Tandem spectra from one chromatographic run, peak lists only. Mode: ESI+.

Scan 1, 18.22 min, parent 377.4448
-----
183.044;12.78
213.105;8.64
227.144;8.62
237.091;7.88
251.103;40.28
252.121;13.42
253.114;18.88
269.147;8.80
279.125;10.07
283.173;15.87
293.142;100.00
294.153;25.24
297.160;12.39
307.182;25.59
-----

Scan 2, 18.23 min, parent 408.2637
-----
133.105;10.24
173.059;15.12
188.060;24.48
211.080;6.61
251.108;17.98
267.092;8.26
281.120;60.55
282.111;100.00
283.133;77.88
284.145;10.78
335.150;7.28
375.238;9.28
393.237;31.03
394.284;11.00
-----

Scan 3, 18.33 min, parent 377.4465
-----
183.090;12.70
197.054;9.01
213.118;10.86
223.065;8.37
227.136;11.70
251.106;36.28
252.120;13.84
253.114;22.03
269.151;8.34
283.192;22.07
293.160;100.00
294.141;21.89
297.173;12.25
307.182;19.24
-----

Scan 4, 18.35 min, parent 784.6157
-----
302.866;15.10
413.173;22.57
703.679;19.58
737.366;15.23
739.250;23.91
739.532;13.94
740.834;14.56
742.061;22.31
746.898;13.73
762.330;15.14
771.053;15.64
771.647;13.99
772.498;27.00
776.084;100.00
-----

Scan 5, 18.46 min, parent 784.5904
-----
413.110;100.00
533.085;37.48
541.272;51.37
685.444;54.79
725.271;84.42
737.426;66.11
737.684;55.27
744.082;40.38
744.247;37.45
761.341;47.17
764.265;45.75
766.467;39.60
772.929;49.76
774.162;51.90
-----

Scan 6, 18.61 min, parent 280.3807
-----
108.928;8.39
112.098;11.35
152.920;10.71
168.038;12.30
179.960;100.00
181.048;8.40
182.044;14.69
219.049;7.89
255.798;9.34
257.751;8.22
264.883;9.99
275.848;15.38
276.916;28.49
277.808;12.38
-----

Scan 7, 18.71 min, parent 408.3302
-----
133.075;17.19
173.072;24.50
188.064;30.88
223.136;15.50
243.117;17.04
251.125;25.15
267.112;22.97
281.131;81.88
282.143;64.60
283.117;100.00
284.150;24.06
365.261;15.16
375.230;25.17
393.210;49.93
-----

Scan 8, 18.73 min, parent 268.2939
-----
111.044;46.63
112.017;42.43
124.960;46.19
135.053;49.65
152.084;40.70
154.986;100.00
174.943;41.03
220.952;95.13
225.975;75.72
248.017;40.03
250.101;71.32
251.229;88.45
264.825;83.70
265.742;72.08
-----

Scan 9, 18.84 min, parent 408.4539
-----
133.064;25.20
173.070;29.00
188.021;50.24
211.077;25.85
251.059;32.62
267.128;14.51
268.144;13.68
281.076;80.96
282.119;68.51
283.141;100.00
284.158;25.56
375.257;32.30
393.289;65.38
394.206;23.66
-----

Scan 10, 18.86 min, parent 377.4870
-----
183.041;10.50
197.052;11.05
223.047;7.23
227.108;8.01
237.059;9.66
251.137;48.34
252.084;9.05
253.168;27.08
283.140;12.36
293.168;100.00
294.135;17.26
307.150;18.69
332.860;22.69
334.893;7.08
-----

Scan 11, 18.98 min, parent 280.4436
-----
123.018;9.51
135.153;8.68
139.048;7.18
149.146;8.50
153.004;10.98
180.002;100.00
182.111;11.63
230.053;7.60
252.065;13.01
257.927;7.31
276.345;9.28
276.975;9.50
278.748;11.84
278.907;8.24
-----

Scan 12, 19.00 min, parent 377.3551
-----
155.065;15.16
183.067;20.02
227.177;13.11
249.059;14.11
251.137;88.92
253.105;31.52
269.114;12.63
279.133;12.68
283.146;14.69
293.141;100.00
294.141;22.23
297.212;20.61
307.183;22.27
332.826;59.08
-----

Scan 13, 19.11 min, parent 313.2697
-----
103.044;23.94
109.063;55.47
123.088;100.00
124.944;28.98
131.006;25.90
135.112;40.55
201.111;27.37
237.227;39.09
239.090;37.01
257.174;64.75
270.174;42.85
275.149;24.02
294.183;32.37
295.142;26.34
-----

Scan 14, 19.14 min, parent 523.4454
-----
207.026;52.88
299.219;97.85
300.134;75.63
312.180;69.43
328.709;69.29
403.897;65.23
412.241;68.65
483.084;61.82
492.116;49.00
493.658;100.00
495.541;86.08
501.459;64.31
517.430;59.13
520.337;64.84
-----

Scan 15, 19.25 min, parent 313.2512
-----
109.093;98.83
123.066;100.00
131.004;18.49
135.117;51.22
137.033;39.01
149.042;96.14
151.049;26.86
219.146;27.00
237.214;83.11
239.143;47.80
255.230;29.57
258.195;30.18
293.699;18.81
295.184;32.57
-----

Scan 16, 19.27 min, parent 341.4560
-----
109.105;100.00
123.106;51.61
137.060;62.70
164.989;28.86
180.887;30.27
187.027;36.47
249.081;43.55
251.148;24.17
267.212;72.22
269.180;34.55
285.159;82.71
311.148;25.68
325.135;35.03
328.914;47.92
-----

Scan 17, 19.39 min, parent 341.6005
-----
111.074;46.22
123.110;68.07
124.075;49.61
151.167;89.65
243.090;65.72
251.120;72.61
266.116;47.00
267.087;86.28
285.255;100.00
286.179;57.96
293.156;52.39
309.049;47.61
311.100;80.42
325.283;81.84
-----

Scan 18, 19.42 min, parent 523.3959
-----
150.835;70.46
297.114;99.66
298.106;75.49
367.679;67.29
445.928;69.38
467.477;58.40
469.710;55.62
491.991;88.53
499.271;61.08
501.446;71.58
502.969;68.60
506.385;66.06
510.771;67.63
521.765;100.00
-----

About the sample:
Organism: Fungi
Instrument: amaZon X
Preparation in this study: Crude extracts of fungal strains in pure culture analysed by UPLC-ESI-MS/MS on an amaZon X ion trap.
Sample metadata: method: UPLC-ESI-MS/MS, amaZon X; material: crude extract of pure fungal culture; setting: root endosphere isolate
Data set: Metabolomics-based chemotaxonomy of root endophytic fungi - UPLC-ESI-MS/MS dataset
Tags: Endophytes, Fungi
Repository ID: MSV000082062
